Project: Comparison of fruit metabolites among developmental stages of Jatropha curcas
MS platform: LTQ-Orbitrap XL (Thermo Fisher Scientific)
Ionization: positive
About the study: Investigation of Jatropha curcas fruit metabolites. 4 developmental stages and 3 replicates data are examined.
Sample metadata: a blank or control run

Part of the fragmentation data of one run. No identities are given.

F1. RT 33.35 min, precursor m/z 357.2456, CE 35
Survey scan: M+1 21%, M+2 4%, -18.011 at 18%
large, 20-100%: 339.1842
medium, 5-20%: 321.2437

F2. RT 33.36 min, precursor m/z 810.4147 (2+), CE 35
large, 20-100%: 1165.5081, 1164.4723, 801.7783, 787.8207, 737.5781, 736.9177, 736.3143, 722.6537, 680.5880, 679.7911

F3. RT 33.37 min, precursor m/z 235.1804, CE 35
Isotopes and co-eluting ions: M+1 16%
large, 20-100%: 86.0509
medium, 5-20%: 166.0683, 87.1085

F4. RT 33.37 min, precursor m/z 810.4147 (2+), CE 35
large, 20-100%: 1165.5754, 1164.5151, 802.0486, 788.0911, 737.0566, 736.3655, 680.0975
medium, 5-20%: 722.4512, 666.7404, 665.8712

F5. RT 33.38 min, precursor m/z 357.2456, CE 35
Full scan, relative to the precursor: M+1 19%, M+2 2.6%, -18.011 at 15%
large, 20-100%: 339.1744
medium, 5-20%: 321.2060

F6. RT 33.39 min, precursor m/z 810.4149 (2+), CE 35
large, 20-100%: 737.5212, 736.5518, 680.5786, 679.8687
medium, 5-20%: 1165.4843, 1164.4429, 1065.4462, 801.7661, 788.4825, 665.9382

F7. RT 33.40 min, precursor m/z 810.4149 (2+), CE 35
large, 20-100%: 801.9047, 737.6229, 736.6020, 680.0379
medium, 5-20%: 1165.4607, 1164.4185, 788.5363, 722.4113, 681.0840, 666.0679

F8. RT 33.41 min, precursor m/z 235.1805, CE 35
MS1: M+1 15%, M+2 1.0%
large, 20-100%: 86.0560
medium, 5-20%: 166.0532

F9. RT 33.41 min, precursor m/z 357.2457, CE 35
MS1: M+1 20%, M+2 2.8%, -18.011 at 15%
large, 20-100%: 339.2117
medium, 5-20%: 321.1939

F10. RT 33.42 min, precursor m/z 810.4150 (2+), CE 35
large, 20-100%: 1164.5493, 788.0665, 737.0589, 736.3446, 680.0402
medium, 5-20%: 1165.6025, 801.9953, 722.6735, 681.0508, 666.0845

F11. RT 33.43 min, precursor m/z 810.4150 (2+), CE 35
large, 20-100%: 801.7540, 737.5141, 736.5436, 680.0507
medium, 5-20%: 1165.4867, 1164.4353, 788.5786, 722.6258, 681.0147, 666.1296

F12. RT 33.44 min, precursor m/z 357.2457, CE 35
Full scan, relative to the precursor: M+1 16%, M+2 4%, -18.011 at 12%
large, 20-100%: 339.1630
medium, 5-20%: 321.2254
